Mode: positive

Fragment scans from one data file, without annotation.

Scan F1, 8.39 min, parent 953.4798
953.4766 100

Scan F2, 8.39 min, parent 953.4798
127.0391 6
191.1803 16
203.1804 10
205.1961 5
213.0401 4
231.0512 6
247.1706 3
249.0618 6
249.1862 3
273.0616 4
357.0835 4
393.3542 8
439.3599 100
443.0839 4
461.0949 13
479.1061 22
497.1176 23
669.4028 4
687.4153 27
705.4252 10
935.4722 7
953.4814 7

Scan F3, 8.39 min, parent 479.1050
479.1058 100

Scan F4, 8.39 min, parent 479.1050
127.0401 84
461.1009 100

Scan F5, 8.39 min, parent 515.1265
127.0400 100

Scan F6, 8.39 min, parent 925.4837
925.4805 100

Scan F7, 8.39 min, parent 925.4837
409.3489 95
437.3452 58
455.3563 35
721.4196 54
925.4897 100

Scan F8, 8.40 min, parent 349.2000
349.2009 100

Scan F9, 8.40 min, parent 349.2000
349.1994 100

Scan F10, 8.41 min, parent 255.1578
255.1583 100

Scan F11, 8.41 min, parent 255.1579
54.0097 100
68.0125 15
130.1595 5
149.0238 5
158.1543 4
219.1881 5
227.1761 4
255.1581 12

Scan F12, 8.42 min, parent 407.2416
407.2419 100

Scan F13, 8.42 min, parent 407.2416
407.2418 100

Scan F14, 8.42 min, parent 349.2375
349.2375 100

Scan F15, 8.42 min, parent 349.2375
349.2360 100

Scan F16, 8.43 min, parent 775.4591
775.4609 100

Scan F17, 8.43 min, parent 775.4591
625.4086 1
775.4636 100

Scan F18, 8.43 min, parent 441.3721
441.3737 100

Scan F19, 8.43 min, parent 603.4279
603.4283 100

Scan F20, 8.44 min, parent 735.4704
735.4709 100

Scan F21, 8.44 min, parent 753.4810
753.4811 100

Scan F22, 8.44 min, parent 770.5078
770.5059 100

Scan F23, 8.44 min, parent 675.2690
675.2734 100

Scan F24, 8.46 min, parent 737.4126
737.4149 100

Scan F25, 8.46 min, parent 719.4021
719.4037 100

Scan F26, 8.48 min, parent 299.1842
299.1840 100

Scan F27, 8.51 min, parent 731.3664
731.3661 100

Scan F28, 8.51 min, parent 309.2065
309.2077 100

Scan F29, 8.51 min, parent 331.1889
331.1901 100

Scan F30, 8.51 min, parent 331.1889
331.1893 100

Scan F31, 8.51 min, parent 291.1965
291.1980 100

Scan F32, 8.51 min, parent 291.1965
135.0815 45
291.1992 100

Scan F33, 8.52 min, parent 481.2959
481.2980 100

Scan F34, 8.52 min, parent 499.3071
499.3087 100

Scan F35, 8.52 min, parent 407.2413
407.2413 100

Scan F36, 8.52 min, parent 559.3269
54.0093 10
68.0120 1
275.2010 2
291.1962 3
293.2110 2
299.1835 2
307.1907 1
309.2064 3
328.2485 1
333.2039 2
463.2847 5
464.2876 2
481.2959 19
482.2985 6
483.3014 1
499.3063 100
500.3091 29
501.3117 6
559.3268 5

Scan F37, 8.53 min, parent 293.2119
293.2125 100

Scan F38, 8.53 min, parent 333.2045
333.2048 100

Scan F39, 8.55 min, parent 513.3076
54.0092 100
68.0120 14
242.2854 18
275.2014 9
277.2026 6
293.2124 35
294.2171 9
299.1842 10
307.1905 5
333.2045 19
351.2537 36
352.2568 9
407.2410 6
439.3585 61
440.3619 20
451.3210 5
469.3319 15
470.3350 6
487.3430 25
488.3451 8
495.2957 7
513.3068 35

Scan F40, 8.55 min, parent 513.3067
259.2087 66
351.2570 100

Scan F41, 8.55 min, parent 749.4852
749.4869 100

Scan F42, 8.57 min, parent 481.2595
481.2600 100

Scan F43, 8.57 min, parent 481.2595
95.0494 34
107.0858 34
135.1168 61
229.1591 38
257.1568 37
445.2425 100
481.2633 35

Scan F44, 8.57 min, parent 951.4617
191.1804 21
203.1802 16
393.3517 10
439.3572 100
685.3987 20
687.4089 15
703.4073 13
951.4680 7

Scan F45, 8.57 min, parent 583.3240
583.3243 100

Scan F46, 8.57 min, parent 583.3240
523.3030 77
583.3240 100

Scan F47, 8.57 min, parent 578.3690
578.3688 100

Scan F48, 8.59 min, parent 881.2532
255.0662 1
479.1137 3
507.1091 3
511.1405 6
521.1237 2
539.1364 36
557.1468 100
569.1463 2
581.1456 5
599.1573 8
623.1573 3
635.1570 1
665.1671 2
683.1779 2
701.1895 9
719.1997 2
881.2537 5

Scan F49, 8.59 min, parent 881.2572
54.0095 23
68.0123 3
172.1700 2
214.2540 2
242.2856 1
257.1918 5
275.2023 8
276.2050 2
277.2009 1
293.2125 3
299.1844 2
333.2051 2
469.0914 3
470.0905 2
539.1360 1
557.1479 38
558.1517 13
559.1530 3
591.1524 1
719.1999 3
720.2051 1
881.2568 100

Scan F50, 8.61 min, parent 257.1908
257.1925 100

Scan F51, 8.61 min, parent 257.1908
257.1917 100

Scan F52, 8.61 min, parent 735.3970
735.3969 100

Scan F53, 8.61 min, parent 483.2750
483.2766 100

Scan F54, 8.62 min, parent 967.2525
479.1151 2
507.1119 2
511.1419 6
521.1253 1
539.1380 40
557.1490 100
581.1487 4
599.1595 7
623.1595 3
665.1716 1
683.1832 1
701.1917 5
805.2094 1
949.2448 2
967.2602 6

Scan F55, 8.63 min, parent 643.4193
54.0093 36
68.0119 5
221.1544 8
230.2488 14
235.1696 5
248.2547 7
257.1912 11
275.2018 86
276.2050 16
293.2122 32
294.2153 7
299.1825 4
328.2492 28
329.2517 6
333.2051 100
334.2087 21
505.3377 10
567.4045 4
585.4153 10
586.4187 4
638.4633 7
643.4196 56

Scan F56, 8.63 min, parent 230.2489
230.2486 100

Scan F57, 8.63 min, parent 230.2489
58.0656 58
230.2497 100

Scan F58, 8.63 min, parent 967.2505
54.0094 68
68.0121 10
221.1539 7
230.2484 26
235.1688 5
257.1905 11
275.2014 82
276.2044 16
293.2114 32
294.2154 7
299.1829 5
328.2484 21
333.2041 100
334.2077 21
557.1445 22
558.1472 8
585.4136 5
643.4180 41
644.4207 16
881.2492 14
882.2527 7
967.2509 45

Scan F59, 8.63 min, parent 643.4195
315.1934 2
333.2056 100
643.4184 1

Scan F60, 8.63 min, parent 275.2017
275.2017 100

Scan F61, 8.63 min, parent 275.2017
55.0539 7
77.0385 7
79.0543 9
91.0549 31
105.0703 27
115.0535 7
117.0697 14
119.0857 27
131.0852 11
133.1020 16
145.1007 8
147.1171 15
159.1176 10
161.1339 8
257.1930 12
275.2048 100

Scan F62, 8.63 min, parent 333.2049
333.2070 100

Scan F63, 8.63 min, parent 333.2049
315.1940 3
333.2050 100
